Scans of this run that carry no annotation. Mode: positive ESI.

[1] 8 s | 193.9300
m/z | интенсивность
58.0656 | 24
84.9597 | 2
105.0701 | 2
107.0490 | 4
119.0857 | 2
135.0441 | 100
138.0663 | 2
170.9144 | 6
188.9247 | 22
193.9303 | 14

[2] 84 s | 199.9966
m/z | интенсивность
74.0967 | 65
84.9599 | 7
100.0757 | 21
128.9507 | 25
146.9615 | 14
155.9747 | 9
176.9817 | 100
194.9434 | 12
194.9911 | 12
199.9969 | 57

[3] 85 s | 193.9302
m/z | интенсивность
58.0656 | 34
84.9599 | 5
107.0493 | 7
135.0441 | 100
138.0666 | 8
147.1162 | 2
170.9142 | 5
175.0397 | 2
188.9248 | 19
193.9303 | 12

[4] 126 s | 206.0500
m/z | интенсивность
84.9598 | 4
119.0856 | 7
145.1012 | 5
159.1176 | 6
161.0962 | 4
171.0800 | 4
182.9149 | 6
189.0551 | 4
189.0915 | 5
206.0481 | 100

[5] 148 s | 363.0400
m/z | интенсивность
84.9598 | 9
180.0440 | 3
208.0393 | 30
226.0507 | 14
278.0099 | 3
317.0375 | 8
335.0481 | 28
353.0590 | 100
354.0628 | 4
363.0445 | 40

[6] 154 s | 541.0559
m/z | интенсивность
92.0496 | 2
108.0443 | 17
116.0276 | 2
156.0114 | 100
188.1031 | 2
243.7390 | 2
259.0266 | 2
271.0317 | 53
272.0348 | 2
431.8840 | 2

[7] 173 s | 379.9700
m/z | интенсивность
65.9433 | 2
72.9841 | 3
80.0498 | 4
108.0445 | 100
130.0650 | 30
151.9171 | 2
216.9583 | 4
356.9510 | 16
374.9618 | 43
375.9668 | 4

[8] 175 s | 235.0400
m/z | интенсивность
84.9600 | 2
188.9238 | 2
189.0910 | 3
193.9303 | 3
200.0690 | 17
207.0243 | 2
211.9410 | 6
217.0840 | 2
218.0117 | 5
235.0383 | 100

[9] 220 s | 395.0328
m/z | интенсивность
110.9356 | 2
314.6595 | 2
349.0288 | 7
352.0143 | 2
364.7217 | 2
367.0385 | 82
368.0425 | 5
370.0255 | 11
385.0491 | 100
386.0531 | 8

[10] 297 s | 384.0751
m/z | интенсивность
184.8123 | 4
292.0828 | 4
310.0753 | 5
315.1104 | 4
316.0862 | 29
328.0847 | 17
334.0966 | 6
334.9022 | 4
346.0961 | 17
384.0757 | 100

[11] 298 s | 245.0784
m/z | интенсивность
84.9600 | 11
106.9521 | 6
117.0717 | 7
117.1246 | 7
151.9868 | 8
222.9000 | 13
240.9113 | 37
245.0777 | 100

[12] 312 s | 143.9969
m/z | интенсивность
62.9295 | 5
79.0181 | 27
84.9598 | 76
88.0233 | 19
97.0077 | 15
102.9702 | 14
120.0237 | 21
120.9812 | 6
121.9662 | 27
122.0193 | 100

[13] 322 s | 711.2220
m/z | интенсивность
276.0902 | 4
298.0738 | 3
316.0858 | 14
334.0959 | 4
346.0967 | 3
370.0601 | 6
398.0913 | 100
399.0948 | 9
416.1018 | 26
417.1043 | 2

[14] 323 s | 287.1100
m/z | интенсивность
182.9131 | 1
184.1137 | 1
184.9896 | 1
212.1064 | 4
240.9096 | 2
268.0967 | 100
269.0999 | 64
270.1034 | 4
287.1102 | 34

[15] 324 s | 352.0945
m/z | интенсивность
76.9094 | 3
79.8900 | 3
160.0419 | 3
286.2813 | 4
294.7878 | 4
334.1054 | 20
352.0945 | 100

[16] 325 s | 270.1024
m/z | интенсивность
184.1122 | 6
185.1155 | 17
186.1195 | 2
212.1072 | 8
213.1104 | 42
214.1134 | 10
241.1058 | 3
270.1026 | 100

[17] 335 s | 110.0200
m/z | интенсивность
67.0546 | 3
69.0450 | 2
72.9374 | 3
77.9990 | 7
87.0042 | 100
88.0042 | 6
90.9476 | 3
96.0094 | 9
97.0097 | 4
105.0031 | 2

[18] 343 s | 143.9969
m/z | интенсивность
62.9295 | 8
79.0181 | 21
84.9598 | 76
88.0233 | 15
97.0076 | 11
102.9703 | 17
120.0237 | 14
120.9809 | 5
121.9663 | 38
122.0193 | 100

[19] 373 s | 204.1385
m/z | интенсивность
84.9599 | 35
99.0785 | 4
113.9638 | 100
120.9814 | 5
131.9744 | 41
148.8997 | 6
149.0237 | 6
154.9901 | 6
162.1032 | 5
204.1385 | 57

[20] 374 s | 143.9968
m/z | интенсивность
62.9295 | 18
79.0181 | 24
84.9598 | 95
88.0233 | 13
97.0076 | 13
102.9703 | 18
103.9557 | 10
120.0234 | 14
121.9662 | 92
122.0193 | 100

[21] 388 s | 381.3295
m/z | интенсивность
73.0113 | 6
129.0483 | 9
145.0425 | 29
198.1261 | 7
217.1896 | 8
239.2513 | 8
272.7923 | 9
381.3298 | 100

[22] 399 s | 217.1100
m/z | интенсивность
80.9480 | 100
147.1164 | 76
176.0820 | 85
189.0888 | 63
201.9417 | 64

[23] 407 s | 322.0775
m/z | интенсивность
281.0516 | 11
283.0308 | 14
299.0617 | 100
300.0623 | 11

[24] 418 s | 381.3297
m/z | интенсивность
124.1636 | 4
129.0478 | 7
145.0428 | 26
150.9031 | 4
155.0227 | 4
182.9020 | 4
381.3295 | 100

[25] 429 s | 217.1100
m/z | интенсивность
77.9635 | 19
80.9482 | 100
127.0314 | 21
153.9367 | 27
161.0962 | 33
175.0979 | 22
176.9331 | 25

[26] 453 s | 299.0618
m/z | интенсивность
65.8875 | 6
87.8786 | 6
132.1010 | 6
151.0365 | 6
268.9972 | 7
283.0287 | 10
284.0309 | 7
285.0269 | 37
299.0614 | 100

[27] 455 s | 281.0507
m/z | интенсивность
69.0701 | 65
71.0496 | 47
81.0702 | 53
82.9454 | 52
83.0858 | 63
95.0855 | 59
97.1016 | 58
141.0913 | 47
267.0008 | 100
281.0517 | 87

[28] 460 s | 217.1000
m/z | интенсивность
58.0635 | 14
76.0800 | 15
80.9480 | 100
153.9376 | 27
161.0976 | 13
168.0284 | 13

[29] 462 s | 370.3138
m/z | интенсивность
91.0575 | 4
95.0161 | 8
106.0498 | 6
111.1397 | 3
118.0321 | 15
136.0426 | 100
225.2775 | 3
370.3143 | 23

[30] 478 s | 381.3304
m/z | интенсивность
57.0703 | 3
74.0294 | 3
129.0479 | 23
145.0427 | 22
264.3003 | 4
363.3177 | 6
381.3302 | 100

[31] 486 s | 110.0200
m/z | интенсивность
69.0451 | 6
72.9374 | 3
77.9991 | 8
86.0066 | 2
87.0042 | 100
88.0043 | 28
90.9477 | 3
93.0450 | 4
96.0094 | 11
97.0096 | 16

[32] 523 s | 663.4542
m/z | интенсивность
57.0704 | 14
327.0780 | 33
383.1402 | 41
439.2040 | 62
440.2061 | 7
495.2657 | 100
496.2669 | 8
499.5032 | 7
551.3306 | 41
607.3857 | 10

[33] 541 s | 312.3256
m/z | интенсивность
57.0703 | 4
73.0287 | 12
141.0542 | 5
198.9773 | 6
223.8250 | 5
266.8474 | 5
312.3258 | 100

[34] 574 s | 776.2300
m/z | интенсивность
73.0471 | 38
91.0574 | 100
167.0553 | 25
223.0639 | 26
225.0426 | 22
285.0100 | 46
299.0616 | 63
355.0703 | 65
359.0275 | 32
371.1030 | 12

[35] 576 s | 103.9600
m/z | интенсивность
53.8662 | 2
60.2087 | 2
62.9295 | 100
65.8154 | 2
71.2342 | 2
80.1868 | 2

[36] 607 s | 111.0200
m/z | интенсивность
55.0061 | 2
87.0042 | 3
88.0043 | 100
89.0021 | 20
91.9112 | 4
97.0096 | 48
98.0075 | 15
106.0149 | 3

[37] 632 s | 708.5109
m/z | интенсивность
57.0705 | 14
327.0782 | 15
383.1414 | 38
439.2032 | 58
440.2055 | 9
495.2661 | 100
496.2704 | 16
551.3285 | 45
607.3917 | 41
663.4588 | 15

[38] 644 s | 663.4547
m/z | интенсивность
57.0704 | 16
319.7504 | 8
327.0778 | 37
383.1406 | 56
439.2046 | 52
495.2656 | 100
496.2671 | 11
551.3279 | 39
607.3907 | 12
641.0618 | 8

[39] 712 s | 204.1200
m/z | интенсивность
72.9373 | 6
112.9668 | 9
113.9637 | 100
122.0713 | 5
130.9776 | 2
131.9743 | 45
154.9904 | 10
162.1027 | 3
163.0975 | 5
187.0989 | 4

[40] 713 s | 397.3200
m/z | интенсивность
62.8864 | 5
180.9807 | 8
314.6805 | 7
379.3146 | 100
380.3138 | 14
397.3251 | 18

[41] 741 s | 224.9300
m/z | интенсивность
170.0125 | 6
183.1151 | 5
197.0954 | 6
219.8768 | 12
220.8837 | 11
224.9275 | 100

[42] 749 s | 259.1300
m/z | интенсивность
180.8881 | 54
197.8907 | 100
208.8829 | 16
213.8858 | 10
214.8935 | 27
215.9013 | 93
226.8943 | 10
253.8805 | 80
254.8849 | 10
259.1331 | 19

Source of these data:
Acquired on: Q Exactive
Material: standard mix
Run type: standard
Project: SEED - Saliva Dataset
